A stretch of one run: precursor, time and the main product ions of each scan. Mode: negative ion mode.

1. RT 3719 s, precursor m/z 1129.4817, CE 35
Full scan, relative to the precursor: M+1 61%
#1 341.409 = 181
#2 716.622 = 820
#3 736.250 = 201
#4 766.055 = 128
#5 767.956 = 198
#6 822.221 = 440
#7 822.867 = 188
#8 853.661 = 379
#9 856.676 = 132
#10 998.382 = 490
#11 1000.462 = 224
#12 1069.698 = 214
#13 1103.452 = 161
#14 1111.397 = 999

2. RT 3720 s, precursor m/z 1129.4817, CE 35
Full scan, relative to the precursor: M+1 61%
#1 380.030 = 96
#2 562.762 = 316
#3 685.566 = 308
#4 754.257 = 147
#5 772.731 = 167
#6 812.048 = 187
#7 856.329 = 134
#8 871.343 = 387
#9 972.302 = 117
#10 983.762 = 200
#11 1099.039 = 999
#12 1112.671 = 382

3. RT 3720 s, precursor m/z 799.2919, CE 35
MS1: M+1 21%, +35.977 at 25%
#1 470.227 = 89
#2 486.214 = 180
#3 487.276 = 171
#4 488.340 = 343
#5 504.229 = 403
#6 505.363 = 280
#7 506.259 = 397
#8 507.298 = 104
#9 635.360 = 90
#10 669.231 = 165
#11 762.376 = 90
#12 764.398 = 156
#13 780.352 = 999
#14 781.350 = 412

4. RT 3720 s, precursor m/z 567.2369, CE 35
#1 254.223 = 108
#2 255.162 = 30
#3 272.057 = 63
#4 273.104 = 113
#5 274.199 = 34
#6 290.137 = 36
#7 306.115 = 165
#8 307.140 = 196
#9 308.080 = 999
#10 309.200 = 556
#11 399.231 = 80
#12 469.411 = 28
#13 548.095 = 59
#14 549.350 = 55

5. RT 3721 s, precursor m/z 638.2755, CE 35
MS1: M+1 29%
#1 254.208 = 19
#2 272.176 = 20
#3 288.339 = 47
#4 306.084 = 317
#5 317.280 = 999
#6 343.889 = 28
#7 378.256 = 16
#8 380.220 = 27
#9 531.106 = 14
#10 538.216 = 14
#11 551.374 = 17
#12 576.432 = 21
#13 592.449 = 17
#14 620.372 = 54

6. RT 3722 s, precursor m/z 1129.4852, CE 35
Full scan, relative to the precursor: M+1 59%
#1 697.478 = 101
#2 699.272 = 267
#3 744.464 = 325
#4 774.559 = 999
#5 797.325 = 95
#6 871.626 = 376
#7 950.549 = 561
#8 1085.902 = 283
#9 1099.344 = 122

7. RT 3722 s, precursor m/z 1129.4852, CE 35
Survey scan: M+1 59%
#1 386.358 = 684
#2 520.220 = 311
#3 530.689 = 522
#4 597.322 = 469
#5 603.578 = 534
#6 681.115 = 979
#7 702.168 = 999
#8 827.240 = 291
#9 870.851 = 684
#10 1001.618 = 427
#11 1033.685 = 348
#12 1051.104 = 323
#13 1102.554 = 485
#14 1112.104 = 630

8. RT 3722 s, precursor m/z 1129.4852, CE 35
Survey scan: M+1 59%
#1 522.308 = 435
#2 584.228 = 212
#3 662.317 = 659
#4 665.031 = 231
#5 733.368 = 734
#6 736.363 = 600
#7 837.884 = 561
#8 872.546 = 999
#9 873.303 = 336
#10 997.634 = 809
#11 1002.455 = 694
#12 1087.381 = 639

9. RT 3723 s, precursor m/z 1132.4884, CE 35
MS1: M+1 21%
#1 540.445 = 234
#2 553.136 = 108
#3 564.521 = 154
#4 565.591 = 491
#5 758.210 = 255
#6 874.763 = 142
#7 931.443 = 264
#8 1087.979 = 338
#9 1111.926 = 209
#10 1114.948 = 999

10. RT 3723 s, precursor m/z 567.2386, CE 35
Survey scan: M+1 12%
#1 254.169 = 135
#2 255.232 = 50
#3 272.098 = 100
#4 273.079 = 108
#5 274.141 = 46
#6 289.062 = 36
#7 290.166 = 45
#8 291.154 = 39
#9 306.127 = 167
#10 307.163 = 273
#11 308.138 = 999
#12 309.103 = 577
#13 548.377 = 48
#14 549.331 = 72

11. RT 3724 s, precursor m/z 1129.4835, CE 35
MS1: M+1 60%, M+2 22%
#1 470.281 = 165
#2 597.061 = 254
#3 643.304 = 193
#4 647.430 = 430
#5 714.406 = 146
#6 812.410 = 164
#7 828.937 = 135
#8 871.328 = 280
#9 873.460 = 947
#10 884.373 = 179
#11 1086.508 = 285
#12 1087.408 = 999
#13 1113.588 = 175
#14 1114.428 = 242

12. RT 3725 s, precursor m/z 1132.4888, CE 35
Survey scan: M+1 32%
#1 404.997 = 106
#2 880.447 = 133
#3 1017.513 = 999
#4 1088.632 = 225
#5 1112.053 = 265

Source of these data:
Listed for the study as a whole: Petroselinum crispum, blank sample
Acquired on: LTQ-FT (Thermo Fisher Scientific)
This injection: organism: Petroselinum crispum; treatment: cultivation shelf grown; tissue: root
Data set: LC-MS analysis of parsley
